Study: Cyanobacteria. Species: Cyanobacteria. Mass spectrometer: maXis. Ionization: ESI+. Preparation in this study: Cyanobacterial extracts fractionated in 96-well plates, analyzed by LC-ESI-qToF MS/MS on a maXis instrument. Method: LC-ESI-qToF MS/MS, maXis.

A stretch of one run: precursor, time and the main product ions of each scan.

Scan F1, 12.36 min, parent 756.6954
94.065 11
362.922 8
495.261 9
663.458 12
685.434 33
686.438 28
687.452 7
695.337 8
696.344 11
698.132 7
711.378 63
712.382 100
712.479 7
713.384 26
714.387 9
727.463 8
753.409 12
754.422 9

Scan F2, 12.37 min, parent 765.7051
100.123 7
108.079 15
158.962 10
197.976 6
226.951 13
269.208 23
270.206 14
362.921 12
430.904 12
463.373 12
485.358 40
486.361 10
498.899 10
634.879 6
697.537 100
698.536 83
699.540 9
700.549 11

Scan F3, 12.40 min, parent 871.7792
226.951 4
533.251 22
534.258 10
535.251 3
592.264 37
593.273 100
594.274 30
595.278 4
867.507 4
868.530 3

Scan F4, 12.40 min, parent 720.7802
205.005 5
213.116 6
226.952 9
230.055 6
242.922 8
287.205 5
421.222 6
421.255 6
455.283 5
509.411 6
533.237 6
549.223 6
553.850 5
649.499 6
685.432 100
686.403 6
691.503 5
718.415 8

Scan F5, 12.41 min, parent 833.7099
171.102 11
173.076 27
226.946 39
269.210 20
298.281 11
317.249 11
362.921 16
363.930 15
430.908 12
485.349 20
566.896 19
583.248 24
697.530 100
698.538 57
699.555 15
702.858 21
730.550 11
831.662 15

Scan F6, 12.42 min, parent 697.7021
129.085 2
135.146 3
177.200 2
195.217 3
227.003 6
249.243 1
269.272 8
270.278 1
363.012 3
377.339 2
431.013 5
463.484 2
485.470 6
486.480 2
495.371 1
499.018 2
694.634 2
697.700 100

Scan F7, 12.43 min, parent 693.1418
158.996 13
195.218 17
196.222 15
216.967 13
218.983 15
227.001 18
235.217 14
269.272 93
305.263 15
354.975 14
409.252 14
420.985 31
463.485 64
485.472 100
486.474 13
689.678 13
691.621 49
693.148 18

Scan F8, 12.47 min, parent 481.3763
101.059 82
158.970 89
216.922 61
229.106 82
245.055 98
276.930 77
301.207 72
311.208 82
349.969 67
435.350 61
441.303 100
441.350 74
442.289 63
478.345 81
479.228 74
481.382 58

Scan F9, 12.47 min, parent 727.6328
109.097 5
226.952 10
273.029 5
521.909 5
550.882 5
591.038 5
595.352 5
630.186 6
645.838 5
648.755 6
657.360 9
663.474 5
685.437 100
686.438 44
687.440 9
688.442 7
692.968 5
724.488 6

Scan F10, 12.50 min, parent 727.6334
158.964 10
226.948 14
273.114 8
320.203 8
416.199 9
430.915 9
524.820 10
525.866 8
547.268 10
554.273 8
640.428 8
647.326 9
658.451 8
685.435 100
686.432 39
687.432 34
693.413 9
725.499 8

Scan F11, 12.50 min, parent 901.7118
158.963 36
226.949 100
228.958 9
294.935 17
311.271 9
367.921 9
424.941 9
435.354 8
460.214 8
498.899 10
583.245 13
591.241 17
626.967 10
634.872 18
702.930 9
770.841 9
837.474 13
899.753 9

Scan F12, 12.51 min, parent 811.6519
146.150 12
151.163 7
227.005 7
227.032 4
301.279 4
319.303 4
331.089 4
363.015 10
425.989 3
499.015 4
529.589 4
555.353 10
583.385 23
584.388 8
726.535 4
809.724 5
809.764 9
811.652 100
